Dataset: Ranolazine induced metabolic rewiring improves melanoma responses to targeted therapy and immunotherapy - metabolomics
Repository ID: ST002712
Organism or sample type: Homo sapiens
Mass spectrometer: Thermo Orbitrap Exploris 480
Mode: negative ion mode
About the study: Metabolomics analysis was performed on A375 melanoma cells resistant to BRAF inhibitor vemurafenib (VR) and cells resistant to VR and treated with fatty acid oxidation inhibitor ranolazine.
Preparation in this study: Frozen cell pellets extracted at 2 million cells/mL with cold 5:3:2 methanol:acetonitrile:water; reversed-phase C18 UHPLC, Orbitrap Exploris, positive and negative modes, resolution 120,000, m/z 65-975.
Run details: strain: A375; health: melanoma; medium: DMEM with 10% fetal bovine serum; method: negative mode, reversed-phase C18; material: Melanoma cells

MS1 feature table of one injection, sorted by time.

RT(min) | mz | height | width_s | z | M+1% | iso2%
3.76 | 187.942 | 5.1e4 | 5 | - | - | -
3.76 | 285.083 | 5.4e5 | 3 | - | - | -
3.76 | 861.550 | 5.3e5 | 3 | 1 | 65 | 24
3.76 | 687.579 | 4.7e5 | 2 | 1 | 38 | -
3.76 | 140.986 | 4.4e5 | 2 | - | - | -
3.76 | 100.934 | 4.3e5 | 4 | - | - | -
3.76 | 229.916 | 4.2e5 | 3 | - | - | -
3.76 | 132.868 | 4.0e5 | 4 | - | - | -
3.76 | 72.993 | 3.3e5 | 9 | - | - | -
3.76 | 579.358 | 2.7e5 | 3 | 1 | 36 | -
3.76 | 159.066 | 2.6e5 | 3 | - | - | -
3.76 | 453.271 | 2.6e5 | 2 | - | - | -
3.76 | 835.534 | 2.4e5 | 3 | 1 | 47 | -
3.76 | 168.034 | 2.4e5 | 2 | - | - | -
3.76 | 245.103 | 2.4e5 | 5 | - | - | -
3.76 | 431.338 | 2.3e5 | 2 | 1 | 27 | -
3.76 | 138.971 | 2.2e5 | 3 | - | - | -
3.76 | 165.019 | 2.1e5 | 18 | - | - | -
3.76 | 888.570 | 2.0e5 | 3 | - | - | -
3.76 | 403.325 | 1.9e5 | 3 | 1 | 23 | -
3.76 | 116.035 | 1.7e5 | 2 | - | - | -
3.76 | 593.406 | 1.6e5 | 2 | 1 | 26 | -
3.76 | 155.991 | 1.5e5 | 1 | - | - | -
3.76 | 227.402 | 1.5e5 | 1 | - | - | -
3.76 | 78.986 | 1.5e5 | 1 | - | - | -
3.76 | 411.170 | 1.5e5 | 3 | - | - | -
3.76 | 91.004 | 1.4e5 | 2 | - | - | -
3.76 | 144.923 | 1.3e5 | 4 | - | - | -
3.76 | 175.061 | 1.3e5 | 2 | - | - | -
3.76 | 179.056 | 1.2e5 | 9 | - | - | -
3.76 | 203.056 | 1.1e5 | 3 | - | - | -
3.76 | 185.926 | 1.1e5 | 4 | - | - | -
3.76 | 170.007 | 1.1e5 | 2 | - | - | -
3.76 | 875.566 | 1.1e5 | 3 | - | - | -
3.76 | 232.925 | 1.1e5 | 3 | - | - | -
3.76 | 189.041 | 1.0e5 | 4 | - | - | -
3.76 | 143.035 | 1.0e5 | 6 | - | - | -
3.76 | 426.126 | 9.9e4 | 2 | - | - | -
3.76 | 152.986 | 9.8e4 | 2 | - | - | -
3.76 | 389.274 | 9.5e4 | 3 | - | - | -
3.76 | 102.020 | 9.5e4 | 2 | - | - | -
3.76 | 217.072 | 9.2e4 | 2 | - | - | -
3.76 | 257.103 | 8.7e4 | 4 | - | - | -
3.76 | 911.566 | 8.5e4 | 3 | - | - | -
3.76 | 185.082 | 8.4e4 | 9 | - | - | -
3.76 | 831.676 | 8.4e4 | 2 | - | - | -
3.76 | 606.135 | 8.3e4 | 4 | - | - | -
3.76 | 215.056 | 7.4e4 | 4 | - | - | -
3.76 | 848.666 | 7.4e4 | 2 | - | - | -
3.76 | 301.129 | 7.1e4 | 3 | - | - | -
3.76 | 645.451 | 7.0e4 | 3 | - | - | -
3.76 | 227.093 | 6.8e4 | 4 | - | - | -
3.76 | 145.025 | 6.8e4 | 3 | - | - | -
3.76 | 404.886 | 6.7e4 | 3 | - | - | -
3.76 | 306.083 | 6.6e4 | 1 | - | - | -
3.76 | 317.124 | 6.3e4 | 4 | - | - | -
3.76 | 217.108 | 6.1e4 | 2 | - | - | -
3.76 | 138.020 | 5.8e4 | 2 | - | - | -
3.76 | 199.061 | 5.7e4 | 5 | - | - | -
3.76 | 419.239 | 5.6e4 | 1 | - | - | -
3.76 | 227.922 | 5.4e4 | 1 | - | - | -
3.76 | 259.082 | 5.3e4 | 5 | - | - | -
3.76 | 444.082 | 5.1e4 | 1 | - | - | -
3.77 | 128.035 | 3.9e5 | 1 | - | - | -
3.77 | 470.152 | 3.7e5 | 2 | - | - | -
3.77 | 102.957 | 3.3e5 | 4 | - | - | -
3.77 | 172.958 | 2.3e5 | 10 | - | - | -
3.77 | 671.216 | 2.3e5 | 2 | 1 | 26 | -
3.77 | 215.092 | 2.1e5 | 4 | - | - | -
3.77 | 815.506 | 1.8e5 | 2 | 1 | 47 | -
3.77 | 187.061 | 1.6e5 | 4 | - | - | -
3.77 | 143.071 | 1.4e5 | 69 | - | - | -
3.77 | 421.309 | 1.4e5 | 4 | 1 | 27 | 38
3.77 | 525.108 | 1.3e5 | 1 | - | - | -
3.77 | 227.900 | 1.3e5 | 2 | - | - | -
3.77 | 201.077 | 1.3e5 | 4 | - | - | -
3.77 | 100.004 | 1.1e5 | 7 | - | - | -
3.77 | 450.257 | 1.1e5 | 2 | 2 | 63 | -
3.77 | 229.072 | 1.1e5 | 2 | - | - | -
3.77 | 484.131 | 1.1e5 | 2 | - | - | -
3.77 | 721.502 | 1.1e5 | 3 | 1 | 41 | -
3.77 | 883.534 | 1.0e5 | 3 | - | - | -
3.77 | 387.115 | 9.2e4 | 1 | - | - | -
3.77 | 85.949 | 9.1e4 | 2 | - | - | -
3.77 | 817.273 | 8.7e4 | 2 | - | - | -
3.77 | 289.129 | 8.6e4 | 2 | - | - | -
3.77 | 259.119 | 8.2e4 | 4 | - | - | -
3.77 | 170.046 | 8.0e4 | 2 | - | - | -
3.77 | 751.172 | 7.7e4 | 1 | - | - | -
3.77 | 213.017 | 7.6e4 | 4 | - | - | -
3.77 | 583.377 | 7.3e4 | 2 | - | - | -
3.77 | 841.521 | 7.3e4 | 2 | - | - | -
3.77 | 341.109 | 7.2e4 | 2 | - | - | -
3.77 | 470.261 | 7.2e4 | 4 | - | - | -
3.77 | 452.079 | 7.0e4 | 1 | - | - | -
3.77 | 471.262 | 7.0e4 | 2 | - | - | -
3.77 | 134.047 | 6.8e4 | 5 | - | - | -
3.77 | 202.047 | 6.6e4 | 1 | - | - | -
3.77 | 189.077 | 6.2e4 | 3 | - | - | -
3.77 | 261.098 | 6.2e4 | 2 | - | - | -
3.77 | 132.030 | 5.5e4 | 2 | - | - | -
3.77 | 240.081 | 5.4e4 | 6 | - | - | -
3.77 | 243.160 | 4.9e4 | 12 | - | - | -
3.77 | 448.111 | 2.9e5 | 1 | 2 | 43 | -
3.77 | 456.109 | 1.7e5 | 1 | 2 | 29 | -
3.77 | 598.138 | 1.3e5 | 2 | 2 | 48 | -
3.77 | 130.957 | 1.1e5 | 5 | - | - | -
3.77 | 805.477 | 1.1e5 | 2 | - | - | -
3.77 | 829.522 | 1.0e5 | 2 | 1 | 59 | -
3.77 | 377.086 | 1.0e5 | 1 | - | - | -
3.77 | 243.124 | 8.4e4 | 4 | - | - | -
3.77 | 161.936 | 7.2e4 | 2 | - | - | -
3.77 | 847.443 | 7.0e4 | 1 | - | - | -
3.77 | 243.087 | 6.9e4 | 5 | - | - | -
3.77 | 167.837 | 6.4e4 | 2 | - | - | -
3.77 | 773.155 | 6.3e4 | 1 | - | - | -
3.77 | 158.082 | 6.3e4 | 4 | - | - | -
3.77 | 238.913 | 6.2e4 | 1 | - | - | -
3.77 | 99.009 | 6.1e4 | 8 | - | - | -
3.77 | 429.213 | 4.8e4 | 2 | - | - | -
3.78 | 757.915 | 2.1e5 | 2 | 2 | 101 | -
3.78 | 529.138 | 6.8e4 | 1 | - | - | -
3.78 | 308.099 | 5.3e5 | 2 | 1 | 18 | -
3.78 | 155.002 | 5.2e5 | 6 | - | - | -
3.78 | 173.082 | 1.8e5 | 3 | - | - | -
3.78 | 445.354 | 1.7e5 | 3 | - | - | -
3.78 | 208.935 | 1.6e5 | 2 | - | - | -
3.78 | 134.866 | 1.1e5 | 6 | - | - | -
3.78 | 480.652 | 1.0e5 | 1 | - | - | -
3.78 | 478.294 | 6.4e4 | 3 | - | - | -
3.78 | 279.975 | 5.6e4 | 1 | - | - | -
3.78 | 180.924 | 6.1e5 | 2 | - | - | -
3.78 | 436.283 | 3.4e5 | 2 | 1 | 21 | -
3.78 | 187.098 | 1.7e5 | 4 | - | - | -
3.78 | 238.932 | 5.0e4 | 2 | - | - | -
3.79 | 146.966 | 6.1e5 | 3 | - | - | -
3.79 | 123.902 | 3.9e5 | 10 | - | - | -
3.79 | 182.922 | 2.8e5 | 2 | - | - | -
3.79 | 75.009 | 2.3e5 | 4 | - | - | -
3.79 | 223.798 | 1.4e5 | 1 | - | - | -
3.79 | 221.801 | 1.4e5 | 1 | - | - | -
3.79 | 482.255 | 1.3e5 | 2 | - | - | -
3.79 | 125.900 | 1.3e5 | 5 | - | - | -
3.79 | 320.935 | 8.5e4 | 1 | - | - | -
3.79 | 212.835 | 8.1e4 | 1 | - | - | -
3.79 | 184.919 | 8.1e4 | 3 | - | - | -
3.79 | 154.947 | 7.9e4 | 3 | - | - | -
3.79 | 481.247 | 7.7e4 | 2 | 2 | 47 | -
3.79 | 214.833 | 7.4e4 | 1 | - | - | -
3.79 | 225.796 | 6.2e4 | 1 | - | - | -
3.79 | 390.102 | 5.1e4 | 1 | - | - | -
3.79 | 276.992 | 4.2e5 | 1 | - | - | -
3.79 | 262.976 | 3.5e5 | 1 | - | - | -
3.79 | 344.979 | 3.1e5 | 1 | - | - | -
3.79 | 330.964 | 2.6e5 | 1 | - | - | -
3.79 | 171.958 | 2.6e5 | 4 | - | - | -
3.79 | 412.967 | 2.1e5 | 1 | - | - | -
3.79 | 480.954 | 1.9e5 | 1 | - | - | -
3.79 | 194.989 | 1.8e5 | 1 | - | - | -
3.79 | 248.960 | 1.5e5 | 1 | - | - | -
3.79 | 398.951 | 1.4e5 | 1 | - | - | -
3.79 | 173.956 | 1.1e5 | 3 | - | - | -
3.79 | 125.899 | 9.6e4 | 7 | - | - | -
3.79 | 180.973 | 9.0e4 | 2 | - | - | -
3.79 | 316.948 | 6.6e4 | 1 | - | - | -
3.79 | 252.947 | 6.3e4 | 2 | - | - | -
3.79 | 127.897 | 6.0e4 | 8 | - | - | -
3.79 | 148.929 | 5.1e4 | 1 | - | - | -
3.79 | 334.951 | 4.8e4 | 1 | - | - | -
3.80 | 223.020 | 5.8e5 | 1 | - | - | -
3.80 | 291.007 | 4.6e5 | 1 | - | - | -
3.80 | 305.023 | 4.2e5 | 1 | - | - | -
3.80 | 209.004 | 3.4e5 | 1 | - | - | -
3.80 | 129.976 | 3.4e5 | 1 | - | - | -
3.80 | 263.097 | 2.6e5 | 1 | - | - | -
3.80 | 358.995 | 2.6e5 | 1 | - | - | -
3.80 | 373.011 | 2.0e5 | 1 | - | - | -
3.80 | 426.982 | 1.8e5 | 1 | - | - | -
3.80 | 387.026 | 1.2e5 | 1 | - | - | -
3.80 | 440.998 | 1.2e5 | 1 | - | - | -
3.80 | 157.012 | 8.2e4 | 1 | - | - | -
3.80 | 143.991 | 7.6e4 | 1 | - | - | -
3.80 | 142.975 | 6.8e4 | 2 | - | - | -
3.80 | 201.113 | 6.6e4 | 6 | - | - | -
3.80 | 156.991 | 2.2e5 | 2 | - | - | -
3.80 | 115.040 | 2.1e5 | 22 | - | - | -
3.80 | 168.003 | 2.0e5 | 2 | - | - | -
3.80 | 234.976 | 1.1e5 | 1 | - | - | -
3.80 | 403.140 | 6.2e4 | 7 | - | - | -
3.80 | 235.974 | 5.1e4 | 1 | - | - | -
3.81 | 89.024 | 6.7e5 | 9 | - | - | -
3.81 | 129.056 | 2.0e5 | 20 | - | - | -
3.81 | 174.002 | 9.7e4 | 2 | - | - | -
3.81 | 171.103 | 2.5e5 | 52 | - | - | -
3.81 | 272.883 | 2.1e5 | 1 | - | - | -
3.81 | 274.879 | 2.1e5 | 1 | - | - | -
3.81 | 118.924 | 2.0e5 | 1 | - | - | -
3.81 | 199.897 | 1.8e5 | 1 | - | - | -
3.81 | 157.087 | 1.5e5 | 41 | - | - | -
3.81 | 160.936 | 1.0e5 | 2 | - | - | -
